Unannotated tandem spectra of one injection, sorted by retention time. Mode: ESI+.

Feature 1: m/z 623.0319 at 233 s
```
269.9382 , 4
287.9498 , 4
289.9461 , 4
290.9263 , 4
331.9519 , 11
351.9604 , 6
353.9562 , 6
373.9632 , 4
393.9715 , 14
413.9789 , 12
415.9660 , 9
455.9880 , 22
457.9841 , 7
475.9944 , 16
477.9898 , 25
478.9915 , 5
540.0064 , 80
541.0071 , 12
558.0157 , 34
559.0226 , 5
623.0332 , 100
```

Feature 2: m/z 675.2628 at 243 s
```
123.0422 , 2
181.0856 , 3
209.0802 , 3
223.0990 , 6
249.1124 , 11
255.1217 , 2
267.1255 , 3
289.1086 , 3
305.1008 , 16
331.1161 , 42
332.1183 , 6
349.1265 , 100
349.2016 , 3
350.1301 , 21
351.1397 , 5
353.2307 , 7
369.1893 , 3
385.0863 , 3
```

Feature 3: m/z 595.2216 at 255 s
```
123.0418 , 3
165.0532 , 2
219.1023 , 42
220.1051 , 6
237.1129 , 100
238.1170 , 14
239.1212 , 2
```

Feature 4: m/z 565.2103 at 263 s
```
97.0668 , 6
123.0421 , 8
123.0800 , 3
127.0769 , 3
131.0853 , 3
137.0577 , 8
139.0068 , 3
149.0603 , 4
163.0744 , 3
163.1104 , 3
181.0852 , 5
191.0654 , 4
205.0807 , 3
207.0997 , 4
209.0789 , 10
211.0878 , 4
213.1124 , 3
219.1022 , 40
220.1035 , 10
223.0946 , 7
225.1123 , 5
237.1130 , 100
238.1151 , 8
251.1234 , 3
265.1103 , 4
267.1202 , 5
279.1240 , 4
295.1514 , 9
307.1514 , 4
309.1297 , 4
311.1521 , 5
321.1284 , 5
323.1469 , 4
337.1561 , 3
349.1677 , 4
351.1411 , 5
```

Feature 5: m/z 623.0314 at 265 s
```
97.0648 , 4
123.0437 , 6
123.0821 , 7
137.0583 , 7
181.0869 , 4
183.0659 , 5
193.0810 , 4
209.0796 , 4
223.0919 , 4
237.1119 , 5
269.9307 , 4
289.9418 , 4
290.9240 , 4
291.9377 , 4
295.1557 , 5
311.9498 , 3
329.1721 , 4
331.9507 , 9
351.1785 , 4
351.9608 , 5
381.1912 , 4
393.9739 , 12
413.9789 , 7
415.9752 , 10
455.9935 , 17
457.9756 , 4
475.9944 , 13
477.9897 , 34
478.9926 , 5
540.0052 , 68
541.0106 , 6
558.0179 , 21
621.4203 , 5
623.0317 , 100
```

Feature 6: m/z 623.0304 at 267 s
```
123.0413 , 6
137.0576 , 6
209.0804 , 7
254.9268 , 4
255.1231 , 4
267.1174 , 4
271.1146 , 4
290.9293 , 3
291.9389 , 4
307.1519 , 3
309.9526 , 4
311.9529 , 4
323.1457 , 5
329.9594 , 3
331.9588 , 13
337.1629 , 4
349.9639 , 4
351.9603 , 3
365.1935 , 4
373.9672 , 4
393.9696 , 19
413.9775 , 11
415.9716 , 13
455.9901 , 14
457.9840 , 6
475.9925 , 14
477.9895 , 29
478.9746 , 4
496.0051 , 4
538.0056 , 4
540.0059 , 86
541.0075 , 12
558.0148 , 28
559.0208 , 3
621.4265 , 6
623.0312 , 100
```

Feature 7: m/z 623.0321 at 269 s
```
123.0406 , 9
137.0587 , 5
177.0922 , 5
209.0785 , 6
211.0929 , 4
237.1140 , 5
253.1039 , 5
269.9362 , 4
274.9290 , 4
287.9457 , 5
289.9432 , 7
290.0081 , 4
290.9246 , 4
295.1183 , 4
295.1559 , 4
313.1651 , 4
323.1500 , 6
331.9545 , 10
351.9618 , 5
353.9604 , 6
373.9681 , 6
393.9689 , 12
413.9781 , 10
415.9726 , 18
455.9889 , 20
475.9957 , 22
477.9909 , 30
540.0082 , 86
541.0173 , 11
558.0137 , 29
621.4140 , 6
623.0334 , 100
```

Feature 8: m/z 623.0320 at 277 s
```
123.0427 , 8
123.0828 , 3
137.0570 , 4
181.0856 , 4
209.0794 , 6
223.0860 , 3
237.1091 , 7
251.1241 , 5
289.9434 , 6
323.1496 , 4
329.9573 , 4
331.9521 , 8
351.9591 , 5
353.9571 , 5
393.9704 , 14
395.9735 , 4
413.9807 , 8
415.9727 , 12
455.9900 , 13
457.9833 , 4
475.9945 , 13
477.9884 , 20
540.0074 , 74
541.0142 , 10
558.0149 , 24
559.0192 , 4
623.0334 , 100
```

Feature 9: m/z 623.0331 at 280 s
```
99.0454 , 4
123.0428 , 7
137.0566 , 5
139.0742 , 5
163.0755 , 6
193.0856 , 6
204.9782 , 4
209.0815 , 5
223.0955 , 6
267.1326 , 5
289.9420 , 5
329.9540 , 4
331.9572 , 9
351.9621 , 6
371.9694 , 5
393.9706 , 14
413.9789 , 8
415.9741 , 12
455.9866 , 10
475.9959 , 17
477.9899 , 31
540.0068 , 80
541.0102 , 14
558.0182 , 33
623.0327 , 100
```

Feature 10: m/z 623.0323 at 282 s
```
97.0654 , 4
123.0423 , 11
137.0549 , 4
193.0841 , 5
195.0966 , 4
197.0744 , 4
205.0860 , 5
209.0791 , 5
223.0924 , 7
235.1325 , 5
237.1143 , 7
269.9395 , 5
287.9507 , 5
289.9420 , 5
290.9298 , 5
291.1564 , 5
307.1589 , 4
311.9445 , 5
323.1479 , 5
331.9536 , 5
351.1823 , 4
351.9568 , 5
353.9557 , 5
393.9731 , 15
395.9683 , 8
413.9786 , 13
415.9701 , 8
455.9857 , 16
457.9847 , 8
475.9954 , 16
477.9886 , 31
478.9825 , 4
540.0057 , 79
541.0059 , 10
558.0159 , 31
623.0331 , 100
```

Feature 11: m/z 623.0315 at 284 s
```
123.0425 , 6
181.0849 , 6
197.0809 , 4
209.0812 , 5
211.0917 , 4
248.9825 , 4
249.1121 , 6
266.9315 , 4
269.9401 , 5
281.1343 , 4
291.9416 , 7
309.1317 , 4
331.9561 , 7
351.1790 , 4
351.9600 , 6
373.9666 , 4
393.9702 , 22
413.9787 , 15
415.9736 , 10
455.9875 , 14
457.9869 , 5
475.9939 , 16
477.9878 , 32
478.9914 , 4
540.0063 , 100
541.0090 , 14
558.0170 , 25
559.0220 , 4
623.0316 , 99
```

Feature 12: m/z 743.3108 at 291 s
```
123.0412 , 4
123.0801 , 4
137.0586 , 3
167.0696 , 7
179.0677 , 3
181.0840 , 5
193.0854 , 3
195.1003 , 3
197.0792 , 3
209.0780 , 3
219.1021 , 12
220.1030 , 2
237.1128 , 100
238.1153 , 15
239.0880 , 3
239.1226 , 2
253.1008 , 3
255.1196 , 3
267.1266 , 2
269.1360 , 2
293.1764 , 2
311.1487 , 3
369.1876 , 2
507.2034 , 3
```

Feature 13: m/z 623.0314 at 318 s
```
123.0419 , 6
123.0827 , 5
138.0646 , 4
193.0830 , 7
209.0779 , 6
221.1128 , 4
237.1091 , 9
251.1275 , 8
255.1204 , 4
263.1265 , 4
268.9910 , 4
273.1079 , 4
277.1808 , 5
279.1237 , 4
281.1430 , 4
289.9417 , 4
307.1523 , 7
309.1331 , 4
311.9492 , 5
331.9576 , 11
339.1475 , 5
351.9567 , 5
353.1590 , 5
353.9589 , 6
393.9714 , 15
413.9763 , 14
415.9754 , 12
455.9922 , 14
457.9874 , 7
475.9970 , 13
477.9942 , 25
540.0080 , 78
541.0049 , 10
558.0173 , 26
559.0157 , 4
623.0321 , 100
```

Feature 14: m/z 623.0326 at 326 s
```
123.0415 , 9
123.0815 , 12
125.9916 , 5
137.0615 , 5
169.0877 , 5
195.0995 , 6
197.0818 , 9
223.0944 , 7
235.1302 , 6
237.1130 , 7
251.0897 , 5
265.1028 , 5
267.1158 , 5
289.9398 , 5
309.1337 , 5
323.1455 , 9
331.9539 , 9
337.1687 , 5
351.9613 , 10
381.1889 , 7
393.9743 , 22
396.9479 , 5
413.9684 , 8
415.9683 , 17
455.9874 , 20
457.9843 , 7
475.9963 , 24
477.9886 , 25
478.9899 , 7
540.0070 , 84
541.0046 , 8
558.0177 , 36
621.3112 , 5
621.3721 , 5
621.4014 , 5
623.0319 , 100
```

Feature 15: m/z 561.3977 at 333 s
```
99.0428 , 5
119.0871 , 6
121.1007 , 5
123.0423 , 13
123.0785 , 8
125.0616 , 5
137.0604 , 5
139.0753 , 6
151.1496 , 5
165.0489 , 5
178.0970 , 4
181.0822 , 7
183.1074 , 5
193.0833 , 5
195.0968 , 7
197.0806 , 11
209.0847 , 6
211.0909 , 4
251.0887 , 4
251.1221 , 4
255.1199 , 4
265.1046 , 5
265.1431 , 4
267.1238 , 6
283.1185 , 5
293.1296 , 5
293.1725 , 5
313.1635 , 8
323.1446 , 5
329.1545 , 7
353.1821 , 4
361.1666 , 4
369.1952 , 5
457.2117 , 4
457.3290 , 4
561.3986 , 100
```

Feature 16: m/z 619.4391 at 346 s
```
97.0663 , 3
123.0434 , 4
123.0812 , 4
137.0960 , 3
179.0679 , 4
181.0837 , 5
195.0989 , 4
197.0757 , 3
209.0807 , 3
223.0956 , 4
253.1067 , 3
279.1190 , 3
291.1526 , 3
295.1520 , 3
309.1317 , 3
311.1425 , 3
313.1619 , 4
329.1610 , 5
331.9507 , 4
349.9655 , 3
351.9605 , 6
363.2973 , 3
388.2436 , 3
393.9755 , 7
413.9734 , 5
415.9701 , 5
419.3195 , 3
455.9878 , 7
475.9945 , 9
477.9895 , 11
494.0008 , 5
540.0067 , 44
541.0011 , 3
558.0136 , 10
559.0336 , 3
619.4384 , 100
```

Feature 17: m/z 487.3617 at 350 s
```
95.0862 , 2
97.0630 , 3
99.0478 , 3
109.0629 , 2
109.1030 , 3
111.0452 , 2
115.0757 , 3
123.0440 , 7
123.0769 , 4
123.1162 , 2
135.1195 , 3
137.0587 , 4
152.0840 , 2
153.0926 , 3
155.0636 , 2
179.1084 , 2
195.1007 , 2
209.0790 , 7
219.0977 , 3
221.1146 , 3
223.0974 , 5
237.1111 , 4
239.1267 , 2
251.1295 , 2
253.1438 , 3
271.1165 , 2
277.1803 , 2
281.1292 , 2
283.1158 , 2
293.1755 , 2
297.1316 , 2
311.1517 , 3
357.1630 , 2
485.3260 , 2
485.3926 , 3
487.3624 , 100
```

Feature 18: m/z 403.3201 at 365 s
```
97.0653 , 12
109.0681 , 5
111.0814 , 9
121.0634 , 7
123.0424 , 11
123.0825 , 5
123.1192 , 5
124.0425 , 5
135.0821 , 5
137.0575 , 11
137.0976 , 8
139.0774 , 8
151.1130 , 7
157.0881 , 4
165.0519 , 5
171.1337 , 6
173.1348 , 4
181.0887 , 6
197.0793 , 16
255.1221 , 7
347.1660 , 5
347.2165 , 6
347.2457 , 8
401.2997 , 6
403.3178 , 100
```

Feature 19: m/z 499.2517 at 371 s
```
121.0639 , 28
123.0417 , 100
123.0815 , 30
123.1147 , 18
137.0576 , 59
139.0737 , 23
153.0552 , 22
165.0521 , 17
177.0899 , 17
181.0850 , 62
182.0861 , 18
183.0657 , 27
193.0876 , 28
195.0992 , 39
197.0769 , 38
223.0981 , 21
237.1137 , 63
238.1133 , 20
239.1287 , 28
249.1109 , 23
251.0875 , 41
251.1255 , 26
253.1050 , 36
253.1372 , 19
255.1215 , 54
267.1167 , 23
295.1189 , 20
295.1517 , 26
296.1532 , 27
307.1555 , 25
309.1688 , 20
341.1575 , 30
367.1760 , 18
369.1857 , 23
497.2345 , 19
497.2779 , 32
```

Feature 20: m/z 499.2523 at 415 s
```
109.1029 , 24
121.0627 , 30
123.0423 , 100
137.0582 , 56
151.0750 , 21
165.0535 , 29
177.0882 , 25
179.0688 , 41
179.1072 , 23
181.0843 , 93
183.0645 , 27
193.0853 , 26
195.1018 , 49
197.0791 , 42
209.0789 , 57
211.0939 , 30
221.1162 , 21
223.0961 , 62
235.1340 , 30
237.1112 , 78
239.0883 , 25
239.1233 , 22
251.1256 , 23
253.1047 , 37
253.1416 , 22
255.1201 , 54
267.1189 , 31
269.1384 , 21
283.1145 , 24
293.1366 , 29
295.1501 , 37
309.1344 , 29
309.1683 , 30
497.2327 , 28
497.2713 , 25
499.2543 , 37
```

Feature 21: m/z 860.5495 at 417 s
```
123.0423 , 2
137.0571 , 1
179.0688 , 1
181.0827 , 2
193.0833 , 1
195.0995 , 2
197.0778 , 1
209.0795 , 2
211.0937 , 1
235.1346 , 1
237.1123 , 1
253.1040 , 1
253.1389 , 1
255.1215 , 2
267.1270 , 1
269.1378 , 1
281.1385 , 1
295.1523 , 1
307.1491 , 1
311.1479 , 2
325.1639 , 1
339.1439 , 1
383.1701 , 1
383.2079 , 1
385.1818 , 1
397.1836 , 1
399.2013 , 1
415.1955 , 1
437.2136 , 1
443.2245 , 1
483.2502 , 1
499.2559 , 1
804.4870 , 3
805.4853 , 1
858.5343 , 14
860.5494 , 100
```

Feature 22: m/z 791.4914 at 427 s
```
123.0437 , 2
137.0585 , 1
179.0692 , 1
181.0852 , 1
183.0642 , 1
193.0855 , 1
193.1211 , 1
195.1011 , 1
197.0771 , 1
209.0823 , 2
211.0939 , 1
223.0929 , 1
237.1112 , 1
239.0905 , 1
253.1061 , 1
253.1426 , 1
255.1207 , 2
267.1239 , 1
269.1361 , 1
283.1195 , 1
311.1478 , 1
379.1646 , 1
381.1976 , 1
383.1680 , 1
385.1805 , 1
387.1988 , 1
403.1965 , 1
413.1766 , 1
415.1964 , 1
427.2303 , 1
453.2119 , 1
459.2198 , 1
661.3662 , 1
735.4267 , 5
736.4346 , 2
791.4915 , 100
```

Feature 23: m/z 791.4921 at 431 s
```
123.0422 , 4
137.0580 , 3
181.0813 , 4
183.0632 , 2
193.0842 , 2
195.0997 , 3
197.0808 , 4
209.0783 , 4
211.0938 , 3
221.1149 , 2
223.0989 , 2
237.1095 , 3
239.1252 , 2
251.1248 , 2
253.1359 , 2
255.1195 , 4
267.1231 , 3
269.1378 , 3
271.1175 , 2
283.1143 , 2
295.1508 , 2
313.1631 , 2
329.1566 , 3
341.1515 , 2
351.1801 , 2
381.1914 , 2
385.1831 , 3
387.1985 , 2
397.1788 , 2
403.1914 , 3
411.2004 , 2
413.1779 , 2
443.2393 , 2
735.4299 , 7
736.4311 , 2
791.4921 , 100
```

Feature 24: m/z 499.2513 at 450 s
```
122.0988 , 19
123.0419 , 100
124.0452 , 19
137.0573 , 77
163.0744 , 21
165.0539 , 36
177.0894 , 33
179.0691 , 45
179.1036 , 35
181.0834 , 83
183.0645 , 21
193.0841 , 31
195.0988 , 26
197.0797 , 39
209.0770 , 31
211.0966 , 19
223.0967 , 37
235.1317 , 19
237.1107 , 79
249.1115 , 20
251.0866 , 18
251.1280 , 25
253.1044 , 28
253.1382 , 22
255.1216 , 55
279.1194 , 17
283.1156 , 21
293.1386 , 27
293.1738 , 20
295.1536 , 47
309.1709 , 23
311.1441 , 19
325.1675 , 26
369.1932 , 20
497.2420 , 26
499.2538 , 22
```

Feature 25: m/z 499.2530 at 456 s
```
121.0647 , 22
123.0425 , 100
137.0583 , 32
165.0531 , 19
177.0877 , 15
179.0699 , 29
181.0855 , 71
183.0658 , 24
193.0849 , 28
195.0997 , 59
197.0805 , 26
209.0778 , 24
221.1132 , 16
223.0974 , 19
224.1004 , 18
235.1342 , 19
237.1104 , 57
239.0909 , 12
239.1253 , 15
251.1249 , 30
253.1424 , 31
255.1227 , 41
263.1273 , 14
265.1073 , 12
267.1219 , 17
269.1392 , 13
277.1410 , 14
283.1200 , 13
295.1516 , 27
309.1677 , 17
311.1466 , 26
351.1839 , 15
367.1738 , 19
369.1896 , 14
497.2411 , 13
499.2553 , 21
```

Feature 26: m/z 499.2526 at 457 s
```
121.0639 , 25
122.0978 , 15
123.0424 , 100
137.0578 , 45
139.0753 , 16
163.0744 , 32
177.0893 , 32
179.0689 , 44
179.1047 , 20
181.0843 , 77
183.0637 , 26
193.0858 , 27
195.0998 , 51
197.0807 , 30
209.0797 , 37
211.0980 , 25
221.1156 , 20
223.0964 , 40
235.1298 , 49
237.1118 , 47
237.1461 , 17
239.0909 , 16
239.1285 , 19
251.0917 , 20
251.1274 , 33
253.1058 , 19
253.1469 , 25
255.1224 , 60
293.1379 , 22
295.1537 , 33
309.1682 , 29
311.1485 , 22
325.1638 , 21
367.1725 , 24
497.2709 , 23
499.2508 , 21
```

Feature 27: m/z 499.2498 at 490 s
```
121.0627 , 31
123.0419 , 100
137.0586 , 32
163.0729 , 11
179.0679 , 17
179.1067 , 14
181.0834 , 62
183.0618 , 17
191.0671 , 10
193.0845 , 22
195.0995 , 49
197.0780 , 32
207.0993 , 11
209.0798 , 26
209.1174 , 12
223.0911 , 22
235.1324 , 19
237.1088 , 55
239.0874 , 16
251.1265 , 20
253.1025 , 23
253.1367 , 16
255.1212 , 48
267.1219 , 17
277.1385 , 12
293.1371 , 11
295.1533 , 30
309.1276 , 12
309.1711 , 21
311.1510 , 13
351.1801 , 11
365.1975 , 11
369.1909 , 11
497.2402 , 13
497.2785 , 24
499.2548 , 20
```

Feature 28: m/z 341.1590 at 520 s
```
121.0632 , 9
123.0428 , 29
125.0215 , 9
137.0614 , 14
164.0858 , 6
165.0559 , 8
181.0825 , 20
183.0650 , 44
193.0880 , 19
197.0788 , 9
205.0849 , 9
207.0980 , 11
209.0781 , 100
210.0831 , 15
211.0935 , 11
223.0929 , 10
235.1320 , 8
251.1253 , 6
251.1686 , 7
253.1118 , 8
255.1201 , 7
265.1074 , 7
279.0861 , 9
339.1783 , 13
341.1593 , 17
```

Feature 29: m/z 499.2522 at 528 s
```
121.0635 , 19
123.0428 , 100
137.0590 , 84
138.0625 , 19
163.0747 , 34
164.0810 , 22
165.0548 , 22
177.0903 , 29
179.0709 , 29
179.1066 , 31
181.0863 , 74
193.0867 , 42
195.1004 , 59
197.0780 , 34
209.0811 , 53
223.0934 , 37
235.1347 , 41
237.1108 , 59
239.1258 , 34
249.1069 , 17
251.1299 , 28
253.1057 , 30
255.1220 , 53
267.1196 , 41
269.1374 , 23
277.1419 , 17
295.1523 , 41
309.1294 , 20
309.1705 , 32
311.1487 , 23
351.1806 , 20
367.1782 , 26
369.1910 , 46
497.2408 , 20
497.2762 , 31
499.2477 , 44
```

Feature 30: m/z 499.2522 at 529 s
```
121.0622 , 21
123.0426 , 94
124.0502 , 16
137.0579 , 63
163.0765 , 17
165.0530 , 15
177.0937 , 30
179.0695 , 32
179.1019 , 21
181.0837 , 100
193.0849 , 30
195.0994 , 51
197.0795 , 26
207.1017 , 20
209.0789 , 36
221.1170 , 18
223.0974 , 51
235.1319 , 15
237.1113 , 36
239.1255 , 23
251.1260 , 22
253.1055 , 49
253.1426 , 23
255.1191 , 44
267.1177 , 16
269.1367 , 20
281.1358 , 17
295.1172 , 18
295.1526 , 26
297.1314 , 16
309.1307 , 30
309.1688 , 18
311.1496 , 23
325.1633 , 22
497.2419 , 21
497.2776 , 15
```

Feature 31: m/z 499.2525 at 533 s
```
123.0432 , 100
124.0487 , 22
137.0575 , 78
163.0745 , 46
164.0810 , 25
165.0521 , 27
177.0895 , 27
179.0692 , 55
179.1075 , 22
181.0848 , 90
183.0606 , 25
193.0840 , 36
195.1021 , 52
197.0807 , 54
209.0805 , 65
211.0981 , 23
223.0985 , 45
235.1340 , 41
237.1115 , 94
251.1269 , 46
253.1058 , 50
253.1387 , 21
255.1227 , 86
267.1189 , 21
269.1373 , 23
293.1344 , 20
293.1714 , 22
295.1568 , 54
309.1377 , 21
309.1715 , 23
313.1611 , 22
323.1422 , 21
325.1635 , 28
367.1748 , 32
497.2723 , 54
499.2560 , 25
```

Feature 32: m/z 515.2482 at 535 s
```
121.0633 , 12
123.0429 , 100
137.0580 , 58
165.0533 , 13
169.0477 , 11
179.0681 , 19
179.1053 , 21
181.0848 , 66
183.0633 , 37
193.0853 , 22
195.0999 , 53
197.0798 , 55
209.0798 , 43
211.0958 , 26
221.1166 , 12
223.0943 , 27
237.1111 , 43
239.1276 , 12
251.0931 , 14
251.1279 , 27
253.1056 , 26
253.1432 , 20
255.1230 , 39
267.1217 , 22
269.1380 , 14
271.1130 , 17
295.1520 , 12
309.1304 , 15
309.1616 , 12
311.1501 , 19
313.1660 , 12
325.1622 , 28
329.1594 , 20
383.2045 , 18
513.2671 , 30
513.4115 , 14
```

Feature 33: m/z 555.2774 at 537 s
```
121.0637 , 29
123.0418 , 75
137.0583 , 41
163.0746 , 22
164.0815 , 20
177.0923 , 20
179.0702 , 33
181.0842 , 100
183.0640 , 22
193.0841 , 35
195.0980 , 40
197.0800 , 29
209.0779 , 38
211.0948 , 21
221.1176 , 24
223.0939 , 40
237.1104 , 45
249.1482 , 18
251.1260 , 24
253.1050 , 36
255.1222 , 24
256.1251 , 18
265.1441 , 17
267.1205 , 22
269.1357 , 18
279.1187 , 23
295.1151 , 29
295.1535 , 43
297.1286 , 23
309.1353 , 32
309.1641 , 29
311.1460 , 32
313.1654 , 21
325.1631 , 17
552.6357 , 33
555.2798 , 20
```

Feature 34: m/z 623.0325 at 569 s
```
123.0428 , 7
263.1269 , 5
289.9414 , 4
290.0201 , 4
307.1592 , 5
323.1476 , 6
331.9572 , 10
351.9604 , 6
371.9624 , 4
373.9681 , 6
393.9725 , 11
395.9666 , 6
413.9731 , 6
415.9729 , 8
455.9893 , 22
457.9854 , 10
475.9975 , 25
477.9888 , 29
540.0070 , 91
541.0133 , 7
558.0150 , 27
623.0335 , 100
```

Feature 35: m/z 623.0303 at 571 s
```
287.9442 , 4
331.9552 , 11
351.9615 , 5
353.9503 , 4
373.9610 , 5
393.9728 , 13
413.9731 , 9
415.9723 , 12
455.9904 , 21
475.9960 , 11
477.9894 , 26
540.0063 , 80
541.0096 , 12
558.0145 , 24
623.0327 , 100
```

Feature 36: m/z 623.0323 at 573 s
```
269.9385 , 3
287.9482 , 4
289.9487 , 5
290.9279 , 3
291.9351 , 4
331.9542 , 4
352.9452 , 3
393.9705 , 11
395.9677 , 3
415.9737 , 12
455.9882 , 13
457.9807 , 6
475.9940 , 13
477.9893 , 30
540.0080 , 69
541.0062 , 7
558.0188 , 30
623.0328 , 100
```

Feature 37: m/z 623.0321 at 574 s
```
267.9445 , 4
289.9502 , 4
291.9353 , 5
323.1482 , 4
331.9550 , 8
333.9543 , 4
351.9565 , 5
353.9554 , 7
373.9673 , 5
393.9710 , 19
395.9714 , 4
411.9881 , 4
413.9761 , 9
415.9670 , 9
455.9885 , 15
457.9848 , 7
475.9925 , 15
477.9909 , 30
478.9855 , 6
540.0089 , 76
541.0070 , 7
558.0170 , 20
623.0342 , 100
```

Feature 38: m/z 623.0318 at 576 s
```
289.9417 , 4
290.9271 , 4
291.9382 , 6
331.9550 , 8
351.9621 , 4
353.9529 , 7
393.9707 , 15
395.9660 , 4
413.9756 , 10
415.9746 , 11
455.9852 , 19
475.9946 , 17
477.9902 , 28
478.9910 , 4
540.0062 , 83
541.0078 , 9
558.0179 , 31
623.0316 , 100
```

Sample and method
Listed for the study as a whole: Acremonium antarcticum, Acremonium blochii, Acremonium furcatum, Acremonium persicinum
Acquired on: impact HD
Preparation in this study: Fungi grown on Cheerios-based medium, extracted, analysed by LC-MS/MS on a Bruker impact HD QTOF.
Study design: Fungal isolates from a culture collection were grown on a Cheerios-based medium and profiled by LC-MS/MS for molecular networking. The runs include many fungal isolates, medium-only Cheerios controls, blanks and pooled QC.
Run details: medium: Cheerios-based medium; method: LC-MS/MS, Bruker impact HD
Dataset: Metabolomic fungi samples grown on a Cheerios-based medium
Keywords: Metabolomic, fungi, Microbes, Cheerios
Accession: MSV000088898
